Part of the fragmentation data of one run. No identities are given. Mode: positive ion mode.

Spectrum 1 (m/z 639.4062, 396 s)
90.979 21
287.065 8
304.850 7
341.270 5
346.791 7
365.961 7
440.144 6
635.907 6
637.114 6
639.408 100

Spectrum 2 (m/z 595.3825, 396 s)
148.954 6
149.138 8
158.967 6
226.873 5
252.880 9
270.879 5
320.963 6
322.974 6
469.252 6
595.383 100

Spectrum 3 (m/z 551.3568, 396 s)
80.946 9
154.100 8
156.958 6
157.040 7
171.110 6
179.105 6
281.112 6
345.235 16
548.745 11
551.356 100

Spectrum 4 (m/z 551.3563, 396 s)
158.965 6
186.093 12
210.047 7
243.116 6
298.350 10
303.147 5
345.236 10
431.274 7
530.483 7
551.352 100

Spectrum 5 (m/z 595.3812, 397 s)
90.977 22
128.955 17
184.886 12
200.948 10
238.953 6
252.874 10
352.840 6
428.209 5
593.345 6
595.382 100

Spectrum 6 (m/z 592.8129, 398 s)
95.083 19
174.950 18
184.888 100
200.949 19
218.920 19
252.881 20
253.876 41
360.334 18
377.254 27
530.221 19

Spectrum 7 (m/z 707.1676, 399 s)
158.963 7
160.976 8
184.080 17
188.101 7
252.078 5
296.890 6
368.772 6
430.915 6
648.566 8
707.168 100

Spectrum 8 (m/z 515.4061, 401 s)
83.060 100
84.060 5
128.955 20
169.077 3
264.078 4
311.102 4
349.177 4
455.331 7
456.339 3
513.504 4

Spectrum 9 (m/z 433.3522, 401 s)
90.976 100
107.087 11
158.963 100
184.891 30
197.013 10
226.950 29
235.129 9
244.842 12
252.875 19
343.269 10

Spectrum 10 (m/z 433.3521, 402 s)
83.062 7
90.977 100
103.987 9
128.953 7
158.962 42
184.890 16
226.954 32
326.821 7
372.002 7
431.313 9

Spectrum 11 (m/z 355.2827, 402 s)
80.948 10
82.945 12
89.004 8
90.974 14
107.086 11
133.066 10
135.115 8
147.084 11
184.890 8
355.279 100

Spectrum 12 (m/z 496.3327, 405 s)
90.977 56
157.096 9
158.964 100
226.952 68
246.030 8
277.212 8
307.089 11
308.176 10
312.295 8
454.278 13

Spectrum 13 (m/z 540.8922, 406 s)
177.123 10
184.899 10
200.953 100
226.953 21
256.269 25
294.861 13
311.294 28
320.864 17
334.861 10
336.927 16

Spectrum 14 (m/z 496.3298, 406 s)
83.056 8
90.975 46
156.993 13
158.964 100
225.071 7
226.953 63
244.881 10
343.230 8
346.792 8
496.327 83

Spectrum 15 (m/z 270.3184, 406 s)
85.099 7
100.071 5
133.102 5
136.060 6
184.205 10
186.221 20
187.226 13
229.177 5
254.248 6
270.317 100

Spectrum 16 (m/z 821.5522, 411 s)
90.977 13
125.005 9
184.076 9
200.949 22
226.954 19
324.294 8
420.811 12
524.188 8
679.453 8
821.555 100

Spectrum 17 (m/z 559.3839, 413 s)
158.967 13
216.923 39
218.920 18
226.837 12
226.947 27
357.160 16
459.191 11
513.384 12
557.362 11
559.379 100

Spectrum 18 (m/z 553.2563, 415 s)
80.948 6
90.975 4
419.182 14
420.195 5
437.261 4
459.240 4
550.626 13
551.366 4
551.630 6
553.253 100

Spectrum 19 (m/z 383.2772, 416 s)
130.076 12
155.079 6
179.122 8
179.139 8
297.141 9
317.204 8
339.736 6
381.231 14
381.322 6
383.275 100

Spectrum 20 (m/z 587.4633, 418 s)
83.060 100
84.063 16
105.028 5
158.962 5
252.885 10
334.847 6
475.994 6
527.382 9
533.314 6
545.306 8

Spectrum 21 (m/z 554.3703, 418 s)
144.930 7
216.920 24
226.951 16
235.099 7
311.295 18
331.001 9
404.906 7
437.270 8
551.636 20
554.376 100

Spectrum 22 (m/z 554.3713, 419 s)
90.977 9
216.924 19
226.955 23
252.880 5
421.254 6
472.909 6
551.337 5
551.471 5
551.628 13
554.369 100

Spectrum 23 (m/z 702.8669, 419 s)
90.977 16
156.988 4
158.961 22
226.849 5
226.951 100
227.953 6
294.938 6
362.925 18
363.850 4
457.935 4

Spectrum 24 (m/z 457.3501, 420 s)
90.975 9
120.985 10
128.954 15
133.100 10
184.888 28
184.982 10
185.889 15
385.181 8
455.443 9
457.346 100

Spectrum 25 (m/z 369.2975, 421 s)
145.931 6
162.998 9
184.889 33
186.917 7
219.112 5
259.093 7
267.151 5
269.090 5
284.291 9
369.298 100

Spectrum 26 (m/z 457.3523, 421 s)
150.996 5
184.889 22
185.890 5
200.954 4
252.873 6
261.129 7
346.885 5
436.234 8
455.334 10
457.350 100

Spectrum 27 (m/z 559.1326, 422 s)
90.979 18
158.963 30
216.918 17
226.952 42
288.154 9
311.289 19
312.301 20
435.234 10
453.263 9
559.136 100

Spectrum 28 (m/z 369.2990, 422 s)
136.118 6
161.093 6
184.888 10
185.891 6
228.231 7
282.061 5
285.008 17
305.177 6
312.300 6
369.298 100

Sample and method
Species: Parabacteroides merdae
Acquired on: maXis
Study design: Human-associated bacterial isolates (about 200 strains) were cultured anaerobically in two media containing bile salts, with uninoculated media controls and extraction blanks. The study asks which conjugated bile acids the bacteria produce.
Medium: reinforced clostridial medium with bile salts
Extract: methanol
Time: 72 h anaerobic incubation
Material: bacterial culture
Strain: Parabacteroides merdae CL03T12C32
Method: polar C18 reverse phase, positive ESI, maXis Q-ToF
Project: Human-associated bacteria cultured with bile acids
